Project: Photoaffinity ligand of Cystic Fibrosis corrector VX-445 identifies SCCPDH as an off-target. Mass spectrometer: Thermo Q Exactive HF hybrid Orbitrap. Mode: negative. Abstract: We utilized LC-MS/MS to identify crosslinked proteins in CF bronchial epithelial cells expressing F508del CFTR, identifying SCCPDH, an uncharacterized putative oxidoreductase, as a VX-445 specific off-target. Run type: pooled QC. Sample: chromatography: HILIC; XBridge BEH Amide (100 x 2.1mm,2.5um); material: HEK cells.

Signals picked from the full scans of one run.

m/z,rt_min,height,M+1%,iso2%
326.903,6.30,4.5e4,-,-
219.045,6.31,6.9e4,-,-
244.067,6.31,4.2e4,-,-
132.867,6.32,1.5e5,-,-
134.864,6.33,1.1e5,-,-
136.862,6.34,4.3e4,-,-
254.926,6.34,2.9e4,-,-
235.926,6.40,3.4e4,-,-
293.049,6.48,6.1e4,-,-
161.045,6.48,5.9e4,-,-
71.014,6.48,5.0e4,-,-
102.957,6.48,3.6e4,-,-
269.088,6.49,7.6e4,10,-
164.956,6.49,3.4e4,-,-
101.024,6.50,4.2e4,-,-
143.034,6.50,3.2e4,-,-
242.052,6.50,7.8e4,-,-
119.034,6.51,5.4e4,-,-
105.019,6.52,3.4e4,-,-
514.673,6.60,7.9e4,56,-
211.001,6.62,8.2e4,-,-
129.975,6.64,5.0e4,-,-
136.862,6.69,5.1e4,-,-
261.073,6.69,4.1e4,-,-
185.022,6.72,2.7e4,-,-
245.043,6.74,4.1e4,-,-
190.928,6.75,1.1e5,-,-
132.867,6.76,1.7e5,-,-
134.864,6.82,1.3e5,-,-
299.098,6.82,3.0e4,-,-
303.084,6.83,1.5e5,11,-
325.065,6.83,5.7e4,14,-
285.073,6.83,3.2e4,-,-
146.965,6.85,6.4e4,-,-
96.970,6.86,8.2e4,-,-
302.099,6.88,3.3e4,-,-
334.025,6.88,3.8e4,-,-
266.037,6.88,3.6e4,-,-
188.020,6.89,3.4e4,-,-
419.089,6.89,2.8e4,-,-
351.101,6.90,5.9e4,-,-
215.039,6.90,5.4e4,-,-
250.021,6.90,3.2e4,-,-
133.013,6.91,7.5e4,-,-
229.987,6.91,3.5e4,-,-
436.165,6.92,5.6e4,17,-
133.013,6.93,1.3e5,-,-
545.253,6.94,5.1e4,19,-
676.323,6.94,4.1e4,-,-
107.025,6.95,6.0e4,-,-
339.008,6.95,3.0e4,-,-
446.120,6.95,2.9e4,-,-
88.037,6.95,3.0e4,-,-
392.201,6.96,9.4e4,15,-
654.341,6.96,9.2e4,-,-
785.411,6.96,6.6e4,-,-
261.064,6.96,4.0e4,-,-
523.271,6.97,5.2e4,22,-
89.044,6.97,1.6e5,-,-
208.072,6.97,2.7e4,-,-
487.021,6.97,2.7e4,-,-
84.009,6.98,3.1e4,-,-
700.347,6.98,2.7e4,-,-
110.984,6.99,1.5e5,-,-
188.997,6.99,2.8e4,-,-
763.361,6.99,2.8e4,-,-
112.051,6.99,1.8e5,-,-
78.959,6.99,1.7e5,-,-
131.058,6.99,4.9e4,-,-
226.083,6.99,1.3e5,10,-
105.019,7.01,5.1e4,-,-
307.002,7.01,2.8e4,-,-
274.974,7.01,4.5e4,-,-
138.970,7.01,3.0e4,-,-
124.007,7.01,4.9e4,-,-
635.264,7.02,5.0e4,-,-
337.044,7.02,3.7e4,-,-
368.161,7.02,3.4e4,-,-
242.055,7.03,6.8e4,-,-
373.124,7.03,5.6e4,-,-
170.987,7.03,4.4e4,-,-
147.029,7.03,3.2e4,-,-
390.143,7.03,3.0e4,-,-
504.194,7.03,2.8e4,-,-
115.003,7.04,7.0e4,-,-
349.013,7.04,4.5e4,-,-
390.870,7.04,3.7e4,-,-
299.016,7.04,3.7e4,-,-
451.003,7.04,3.1e4,-,-
526.176,7.04,2.9e4,-,-
611.223,7.04,2.9e4,-,-
134.864,7.05,2.1e5,-,-
187.941,7.05,1.7e5,-,-
136.862,7.05,8.8e4,-,-
191.019,7.05,8.2e4,-,-
235.004,7.05,5.8e4,-,-
185.006,7.05,5.3e4,-,-
341.004,7.05,4.9e4,-,-
267.010,7.05,4.8e4,-,-
485.117,7.05,4.7e4,-,-
317.006,7.05,4.4e4,-,-
176.997,7.05,4.1e4,-,-
217.013,7.05,3.6e4,-,-
449.006,7.05,2.7e4,-,-
287.052,7.06,1.7e5,13,-
264.037,7.06,9.1e4,-,-
232.931,7.06,7.8e4,17,-
188.981,7.06,4.9e4,-,-
285.001,7.06,4.5e4,-,-
597.110,7.06,3.8e4,-,-
367.003,7.06,3.5e4,-,-
376.029,7.06,3.0e4,-,-
345.000,7.06,2.7e4,-,-
302.991,7.06,2.7e4,-,-
202.997,7.07,8.8e4,-,-
360.072,7.07,7.1e4,-,-
138.984,7.07,6.1e4,-,-
497.172,7.07,5.1e4,-,-
220.988,7.07,4.1e4,-,-
226.994,7.07,3.9e4,-,-
252.994,7.07,3.8e4,-,-
399.009,7.07,3.4e4,-,-
229.937,7.07,3.3e4,-,-
331.022,7.07,2.7e4,-,-
320.062,7.08,1.9e5,11,-
371.066,7.08,9.5e4,-,-
251.913,7.08,7.3e4,-,-
302.052,7.08,4.7e4,-,-
305.079,7.08,3.5e4,-,-
472.064,7.08,3.4e4,-,-
381.019,7.08,3.3e4,-,-
190.951,7.09,6.2e4,-,-
334.970,7.09,5.7e4,-,-
483.060,7.09,3.0e4,-,-
244.960,7.09,1.9e5,-,-
500.882,7.09,2.7e4,-,-
356.952,7.10,8.9e4,-,-
378.934,7.11,6.3e4,-,-
312.947,7.11,4.2e4,-,-
468.945,7.11,4.1e4,-,-
490.928,7.11,3.7e4,-,-
217.119,7.11,3.6e4,-,-
208.962,7.12,3.9e4,-,-
342.937,7.12,2.8e4,-,-
346.993,7.13,5.0e4,-,-
178.972,7.15,9.0e4,-,-
230.944,7.15,3.4e4,-,-
373.209,7.17,1.5e5,-,-
434.215,7.18,3.5e4,-,-
132.867,7.20,2.0e5,-,-
127.051,7.23,7.3e4,-,-
252.025,7.27,8.8e4,-,-
347.075,7.27,5.8e4,-,-
374.094,7.27,8.3e4,-,-
146.965,7.27,7.5e4,-,-
171.077,7.27,2.8e4,-,-
96.970,7.28,1.4e5,-,-
192.033,7.28,6.5e4,-,-
231.098,7.29,1.8e5,9,-
430.157,7.29,1.3e5,22,-
308.998,7.29,4.2e4,-,-
465.018,7.29,2.7e4,-,-
337.034,7.30,6.1e4,-,-
332.032,7.30,4.3e4,-,-
468.119,7.30,3.7e4,-,-
403.021,7.30,3.0e4,-,-
410.087,7.31,9.6e4,-,-
238.010,7.31,9.1e4,-,-
215.103,7.31,6.6e4,-,-
185.006,7.31,5.9e4,-,-
159.077,7.31,4.8e4,-,-
478.074,7.31,4.5e4,-,-
373.011,7.31,4.2e4,-,-
329.003,7.31,3.8e4,-,-
256.985,7.31,3.7e4,-,-
215.949,7.31,3.4e4,-,-
387.026,7.31,2.9e4,-,-
286.026,7.31,2.8e4,-,-
275.065,7.31,2.7e4,-,-
378.037,7.31,1.3e5,19,-
92.996,7.31,9.6e4,-,-
237.109,7.31,9.5e4,-,-
245.095,7.31,6.8e4,-,-
72.009,7.31,5.9e4,-,-
216.027,7.31,5.4e4,-,-
230.043,7.31,5.1e4,-,-
152.996,7.31,4.8e4,-,-
323.013,7.31,4.4e4,-,-
351.008,7.31,3.6e4,-,-
319.002,7.31,3.6e4,-,-
383.015,7.31,3.5e4,-,-
468.199,7.31,3.5e4,-,-
243.923,7.31,3.4e4,-,-
305.023,7.31,3.4e4,-,-
245.921,7.31,3.3e4,-,-
391.002,7.31,3.3e4,-,-
117.734,7.31,3.3e4,-,-
336.993,7.31,3.1e4,-,-
327.005,7.32,8.3e4,-,-
176.009,7.32,7.7e4,-,-
